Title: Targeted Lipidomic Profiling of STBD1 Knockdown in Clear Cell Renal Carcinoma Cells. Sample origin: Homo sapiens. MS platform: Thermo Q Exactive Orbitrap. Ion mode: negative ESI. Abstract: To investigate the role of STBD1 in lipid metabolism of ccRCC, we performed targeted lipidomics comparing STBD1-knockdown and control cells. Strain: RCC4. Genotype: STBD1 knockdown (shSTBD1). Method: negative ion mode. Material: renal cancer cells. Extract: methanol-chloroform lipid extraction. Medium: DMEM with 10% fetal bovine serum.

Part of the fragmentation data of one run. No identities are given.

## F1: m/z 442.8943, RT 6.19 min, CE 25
102.956:100;
112.984:37;
238.932:36;
251.282:19

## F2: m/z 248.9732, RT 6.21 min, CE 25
112.984:1;
248.973:100

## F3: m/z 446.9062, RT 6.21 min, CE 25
174.955:100;
175.112:12;
213.256:14;
242.943:48;
287.263:18

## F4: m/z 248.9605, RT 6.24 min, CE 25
112.984:100

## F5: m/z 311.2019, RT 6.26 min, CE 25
146.960:11;
149.096:12;
174.955:100;
240.008:6;
307.971:6;
311.199:76

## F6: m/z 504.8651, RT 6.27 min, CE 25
87.054:50;
128.828:46;
164.926:100;
174.955:88;
232.915:60;
406.925:49

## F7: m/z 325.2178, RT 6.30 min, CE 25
97.477:10;
146.292:8;
149.096:12;
152.697:8;
319.805:9;
325.217:100

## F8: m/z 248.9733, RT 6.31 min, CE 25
112.984:1;
248.973:100

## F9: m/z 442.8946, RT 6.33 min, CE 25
88.583:18;
97.476:34;
97.481:21;
102.956:100;
115.194:18;
141.176:18;
185.613:17;
191.660:19;
251.911:19

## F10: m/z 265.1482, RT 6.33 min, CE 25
93.972:10;
219.843:12;
249.975:11;
265.148:100

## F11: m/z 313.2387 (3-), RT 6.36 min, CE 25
75.007:91;
97.480:20;
100.135:19;
103.207:22;
105.557:20;
114.935:34;
143.746:23;
242.216:22;
244.896:29;
313.238:100;
332.691:20;
376.148:22;
383.159:19;
581.215:78;
582.702:22;
903.334:24

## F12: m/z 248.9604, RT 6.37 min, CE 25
112.984:100

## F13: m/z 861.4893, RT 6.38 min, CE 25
123.088:16;
251.015:18;
255.233:100;
283.244:22;
327.234:48;
544.510:19;
619.818:21;
721.446:23;
793.500:59

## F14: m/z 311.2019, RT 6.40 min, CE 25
146.960:8;
149.097:11;
174.955:100;
311.198:70

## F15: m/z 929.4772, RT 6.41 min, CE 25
219.942:20;
254.316:21;
255.233:100;
268.091:18;
327.233:29;
624.407:20;
706.816:24;
723.175:21;
772.843:21;
793.495:59

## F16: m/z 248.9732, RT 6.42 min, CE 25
112.984:2;
248.973:100

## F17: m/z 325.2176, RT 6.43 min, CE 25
76.596:9;
89.216:8;
97.476:9;
304.603:10;
325.217:100

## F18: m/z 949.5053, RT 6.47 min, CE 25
260.125:31;
281.248:35;
310.038:25;
451.186:26;
581.144:93;
767.579:35;
881.515:100

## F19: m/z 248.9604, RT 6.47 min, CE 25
112.984:100

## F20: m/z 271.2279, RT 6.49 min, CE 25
115.920:11;
163.136:10;
271.227:100

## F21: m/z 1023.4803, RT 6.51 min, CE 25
84.105:17;
281.247:85;
283.242:50;
313.826:15;
327.232:72;
819.514:100

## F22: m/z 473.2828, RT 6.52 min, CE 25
104.900:8;
107.051:7;
112.120:8;
161.839:8;
314.319:9;
473.283:100

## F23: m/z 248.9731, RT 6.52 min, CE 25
112.984:1;
248.973:100

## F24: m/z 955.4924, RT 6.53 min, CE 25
126.971:6;
236.799:7;
281.248:100;
283.243:15;
327.232:65;
477.746:7;
505.778:7;
819.519:50;
853.073:7

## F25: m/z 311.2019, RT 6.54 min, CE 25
131.899:5;
146.960:10;
149.097:11;
174.955:100;
185.942:5;
311.199:74

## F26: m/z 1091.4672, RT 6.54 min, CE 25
77.890:19;
112.984:37;
281.248:83;
327.233:63;
401.245:19;
404.671:21;
437.865:25;
753.479:24;
756.841:24;
819.515:100;
936.025:34

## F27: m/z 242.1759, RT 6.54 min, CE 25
146.960:34;
174.955:94;
225.149:27;
242.176:100

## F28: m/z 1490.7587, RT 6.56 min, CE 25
87.007:26;
290.088:100;
644.150:27;
648.754:29;
730.697:25;
850.302:32;
1354.779:41

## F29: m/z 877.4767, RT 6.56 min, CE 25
124.908:14;
148.871:15;
265.792:15;
281.248:100;
327.233:42;
515.264:13;
602.296:14;
612.874:15;
693.654:14;
819.518:37;
877.478:18

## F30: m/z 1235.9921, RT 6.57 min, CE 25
281.344:38;
334.035:32;
497.333:34;
581.132:100;
898.157:35;
938.950:35;
957.264:35;
1143.112:44

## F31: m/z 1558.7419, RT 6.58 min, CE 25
77.229:61;
91.650:56;
92.846:56;
96.420:53;
97.477:100;
119.021:57;
123.036:58;
123.531:74;
126.505:63;
165.971:66;
187.948:65;
204.010:66;
214.973:60;
219.606:54;
299.603:65;
312.071:60;
495.299:68

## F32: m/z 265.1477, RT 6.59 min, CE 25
79.664:7;
82.490:9;
83.443:7;
96.958:8;
97.476:8;
219.845:18;
246.486:8;
265.148:100

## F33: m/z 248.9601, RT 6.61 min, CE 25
112.984:100

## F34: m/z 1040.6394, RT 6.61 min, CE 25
101.023:91;
124.995:94;
179.055:87;
271.075:71;
670.524:93;
741.709:83;
849.964:85;
893.704:88;
994.630:100

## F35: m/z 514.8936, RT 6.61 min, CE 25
174.955:100;
242.943:61;
261.834:25;
309.138:22;
377.357:30;
398.478:23;
419.361:24

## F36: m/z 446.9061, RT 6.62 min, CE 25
86.200:11;
94.626:11;
95.617:11;
110.693:11;
174.955:100;
242.944:37;
315.423:12

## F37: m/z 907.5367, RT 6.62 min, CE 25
99.920:26;
126.078:30;
158.179:26;
241.012:60;
303.236:50;
305.247:59;
367.661:30;
441.242:38;
907.533:100

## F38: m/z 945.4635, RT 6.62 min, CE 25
77.105:31;
261.837:31;
281.250:73;
327.233:41;
497.720:26;
581.160:100;
819.518:65

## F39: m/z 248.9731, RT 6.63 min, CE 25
112.984:1;
248.973:100

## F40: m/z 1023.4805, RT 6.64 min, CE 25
77.983:11;
94.121:12;
159.872:13;
271.918:13;
281.249:100;
283.243:21;
327.150:14;
327.232:44;
328.674:11;
368.157:12;
394.977:12;
819.520:87;
821.142:18

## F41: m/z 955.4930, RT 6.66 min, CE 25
91.059:6;
112.036:6;
112.984:7;
152.995:11;
277.886:7;
281.249:100;
283.242:16;
327.233:42;
439.170:7;
601.539:9;
819.521:63;
873.668:7;
931.119:7

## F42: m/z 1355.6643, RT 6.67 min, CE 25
87.007:48;
246.822:27;
290.088:100;
312.070:57;
424.499:29;
508.370:26;
674.351:31;
1151.707:43;
1173.677:54;
1195.662:48

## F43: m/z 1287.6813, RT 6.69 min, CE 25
87.007:31;
119.034:11;
215.186:10;
290.088:100;
312.070:37;
333.814:9;
402.913:11;
413.669:9;
1151.704:69;
1173.683:19;
1195.666:19

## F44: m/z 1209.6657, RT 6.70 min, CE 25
81.978:30;
87.006:39;
139.100:30;
290.088:100;
356.676:31;
422.239:36;
528.559:39

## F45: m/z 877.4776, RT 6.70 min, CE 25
121.985:27;
125.993:28;
281.249:100;
327.233:69;
454.521:31;
523.148:32;
583.210:30;
819.506:42

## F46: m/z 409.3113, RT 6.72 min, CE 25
97.480:12;
132.788:5;
208.861:5;
261.381:5;
308.192:5;
409.312:100

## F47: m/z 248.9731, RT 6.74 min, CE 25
112.984:1;
248.973:100

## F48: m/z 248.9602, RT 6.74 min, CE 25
112.984:100

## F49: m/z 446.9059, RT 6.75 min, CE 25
93.877:13;
174.955:100;
242.944:42

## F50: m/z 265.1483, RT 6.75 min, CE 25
96.959:10;
219.845:17;
260.290:10;
265.148:100

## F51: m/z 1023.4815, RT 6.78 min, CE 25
105.016:22;
112.985:27;
224.993:27;
281.249:67;
327.233:66;
454.790:28;
513.978:24;
528.869:27;
628.944:25;
737.394:26;
818.082:28;
819.518:100;
838.042:28;
885.819:26

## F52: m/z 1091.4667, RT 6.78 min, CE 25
82.072:24;
112.984:44;
127.118:30;
130.081:29;
281.249:41;
327.234:43;
819.514:100

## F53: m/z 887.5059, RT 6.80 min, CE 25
94.030:5;
152.995:10;
271.156:5;
281.220:7;
281.249:100;
283.243:19;
327.234:44;
486.966:6;
691.868:6;
819.518:75

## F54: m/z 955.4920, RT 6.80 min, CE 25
126.076:15;
263.194:17;
281.248:100;
283.241:21;
327.234:49;
527.557:16;
819.519:87;
834.040:16

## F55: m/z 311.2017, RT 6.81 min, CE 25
122.030:6;
146.960:11;
149.096:10;
157.958:5;
174.955:100;
253.314:7;
311.199:78

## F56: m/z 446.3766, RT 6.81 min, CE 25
174.956:26;
310.878:6;
356.791:6;
446.376:100

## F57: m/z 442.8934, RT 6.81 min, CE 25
94.449:19;
97.478:38;
102.955:100;
183.564:20;
367.147:18

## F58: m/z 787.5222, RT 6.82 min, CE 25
112.984:100;
207.013:3;
260.296:3;
659.514:11

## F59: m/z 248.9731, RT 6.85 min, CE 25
112.984:1;
248.973:100

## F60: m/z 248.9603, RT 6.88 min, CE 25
112.984:100

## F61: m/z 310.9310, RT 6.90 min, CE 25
146.960:9;
149.097:7;
174.955:100

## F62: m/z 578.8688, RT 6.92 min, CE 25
102.955:100;
106.956:69;
217.023:57;
267.249:62;
328.702:63;
417.292:56

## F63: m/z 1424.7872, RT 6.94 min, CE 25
88.966:23;
92.926:24;
290.088:100;
378.805:29;
407.937:26

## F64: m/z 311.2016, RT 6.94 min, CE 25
139.138:7;
149.097:18;
174.955:100;
311.199:96

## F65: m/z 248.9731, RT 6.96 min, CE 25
112.984:2;
248.973:100

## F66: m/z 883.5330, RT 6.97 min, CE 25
241.010:36;
261.104:23;
303.233:28;
350.811:23;
434.494:22;
554.143:26;
883.527:100

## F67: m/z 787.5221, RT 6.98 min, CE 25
82.025:15;
96.023:16;
112.985:100;
240.837:14;
581.189:24;
581.265:25;
659.511:19

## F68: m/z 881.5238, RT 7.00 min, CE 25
111.008:5;
112.984:100;
180.973:9;
281.248:6;
326.096:6;
685.533:9

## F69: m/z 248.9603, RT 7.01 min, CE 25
112.984:100

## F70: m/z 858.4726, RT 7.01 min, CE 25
93.990:6;
112.984:100;
119.976:5;
182.889:5;
237.146:6;
241.014:5

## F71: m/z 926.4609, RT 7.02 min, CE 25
92.006:7;
112.984:100;
180.974:10;
219.833:10;
470.430:8;
730.827:9;
764.603:10;
777.493:10;
872.553:10

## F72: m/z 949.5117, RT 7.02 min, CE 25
112.984:100;
179.868:6;
180.972:15;
248.961:8;
513.731:8;
544.445:6

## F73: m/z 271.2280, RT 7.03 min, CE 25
104.114:11;
243.194:13;
271.228:100

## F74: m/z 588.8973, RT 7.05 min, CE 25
80.611:22;
97.479:45;
112.984:100;
248.962:53;
267.543:25;
304.185:24
